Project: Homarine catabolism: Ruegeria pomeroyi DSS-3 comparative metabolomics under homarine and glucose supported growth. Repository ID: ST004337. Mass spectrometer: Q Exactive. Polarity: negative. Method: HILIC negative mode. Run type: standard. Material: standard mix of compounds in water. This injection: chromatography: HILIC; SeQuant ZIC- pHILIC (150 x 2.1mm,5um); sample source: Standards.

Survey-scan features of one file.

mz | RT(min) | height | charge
165.0405 | 15.18 | 3.9e4 | -
87.0187 | 15.21 | 5.6e4 | -
61.0090 | 15.21 | 3.7e4 | -
99.9246 | 15.23 | 4.5e4 | -
107.0369 | 15.23 | 3.9e4 | -
226.8229 | 15.24 | 4.4e4 | -
216.0886 | 15.26 | 8.8e4 | -
158.0463 | 15.26 | 7.9e4 | -
151.0615 | 15.26 | 6.7e4 | -
89.0133 | 15.26 | 6.5e4 | -
183.0670 | 15.26 | 6.2e4 | -
72.9918 | 15.26 | 5.4e4 | -
162.0777 | 15.26 | 5.1e4 | -
229.0840 | 15.26 | 4.7e4 | -
180.0771 | 15.26 | 3.8e4 | -
122.0348 | 15.28 | 3.0e5 | -
120.0556 | 15.28 | 3.0e5 | -
112.9844 | 15.28 | 2.9e5 | -
110.0348 | 15.28 | 2.0e5 | -
160.0507 | 15.28 | 1.2e5 | -
201.0775 | 15.28 | 7.7e4 | -
174.0777 | 15.28 | 4.8e4 | -
94.0034 | 15.28 | 4.4e4 | -
132.0192 | 15.28 | 4.3e4 | -
66.0085 | 15.29 | 2.0e5 | -
174.0665 | 15.29 | 5.3e4 | -
104.0242 | 15.29 | 4.5e4 | -
98.0347 | 15.29 | 4.5e4 | -
149.0540 | 15.29 | 3.7e4 | -
204.0886 | 15.31 | 5.0e4 | -
179.0567 | 15.31 | 4.4e4 | -
156.8939 | 15.32 | 4.6e4 | -
257.9473 | 15.37 | 3.7e4 | -
122.0347 | 15.45 | 1.6e5 | -
148.9609 | 15.45 | 1.6e5 | -
61.0039 | 15.48 | 4.2e4 | -
61.0263 | 15.50 | 5.5e4 | -
110.0236 | 15.50 | 4.9e4 | -
76.9868 | 15.51 | 6.3e4 | -
135.0665 | 15.51 | 4.1e4 | -
61.0167 | 15.56 | 9.8e4 | -
171.0668 | 15.57 | 3.1e5 | -
112.9844 | 15.57 | 3.0e5 | -
90.0085 | 15.57 | 1.5e5 | -
133.0397 | 15.57 | 9.0e4 | -
89.0133 | 15.57 | 8.5e4 | -
230.1044 | 15.57 | 5.3e4 | -
196.0623 | 15.57 | 5.1e4 | -
200.0573 | 15.57 | 4.8e4 | -
243.0998 | 15.57 | 4.2e4 | -
148.0618 | 15.57 | 4.0e4 | -
158.0350 | 15.57 | 4.0e4 | -
147.0553 | 15.57 | 3.9e4 | -
71.0126 | 15.57 | 3.8e4 | -
238.8699 | 15.59 | 4.4e4 | -
143.0704 | 15.61 | 3.9e4 | -
221.1543 | 15.61 | 3.7e4 | -
61.0011 | 15.62 | 1.7e5 | -
214.0799 | 15.62 | 9.3e4 | -
116.0342 | 15.64 | 5.2e4 | -
61.0169 | 15.67 | 1.4e5 | -
101.0344 | 15.67 | 4.7e4 | -
89.0132 | 15.68 | 9.3e4 | -
117.9275 | 15.68 | 8.8e4 | -
116.0243 | 15.68 | 8.7e4 | -
203.0569 | 15.68 | 4.1e4 | -
322.9185 | 15.71 | 5.0e4 | -
171.1018 | 15.71 | 4.1e4 | -
61.0260 | 15.73 | 4.5e4 | -
143.9146 | 15.75 | 6.8e4 | -
61.0141 | 15.75 | 4.3e4 | -
107.0369 | 15.75 | 3.7e4 | -
173.9768 | 15.78 | 5.0e4 | -
61.0170 | 15.79 | 9.8e4 | -
122.0237 | 15.79 | 4.2e4 | -
195.9053 | 15.81 | 4.3e4 | -
75.0075 | 15.90 | 3.6e5 | -
158.0463 | 15.90 | 5.7e4 | -
158.0715 | 15.90 | 4.9e4 | -
134.0349 | 15.92 | 3.6e5 | -
121.0508 | 15.92 | 3.6e5 | -
150.0663 | 15.92 | 3.5e5 | -
118.0399 | 15.92 | 3.3e5 | -
133.0508 | 15.92 | 3.0e5 | -
159.0667 | 15.92 | 2.9e5 | -
130.0400 | 15.92 | 2.9e5 | -
157.0511 | 15.92 | 2.9e5 | -
175.0617 | 15.92 | 2.2e5 | -
147.0666 | 15.92 | 2.2e5 | -
138.0662 | 15.92 | 2.1e5 | -
162.0664 | 15.92 | 1.9e5 | -
189.0775 | 15.92 | 1.8e5 | -
177.0774 | 15.92 | 1.7e5 | -
173.0824 | 15.92 | 1.5e5 | -
119.0239 | 15.92 | 1.4e5 | -
198.0779 | 15.92 | 1.3e5 | -
146.0714 | 15.92 | 1.3e5 | -
144.0557 | 15.92 | 1.3e5 | -
187.0618 | 15.92 | 1.2e5 | -
202.0729 | 15.92 | 1.2e5 | -
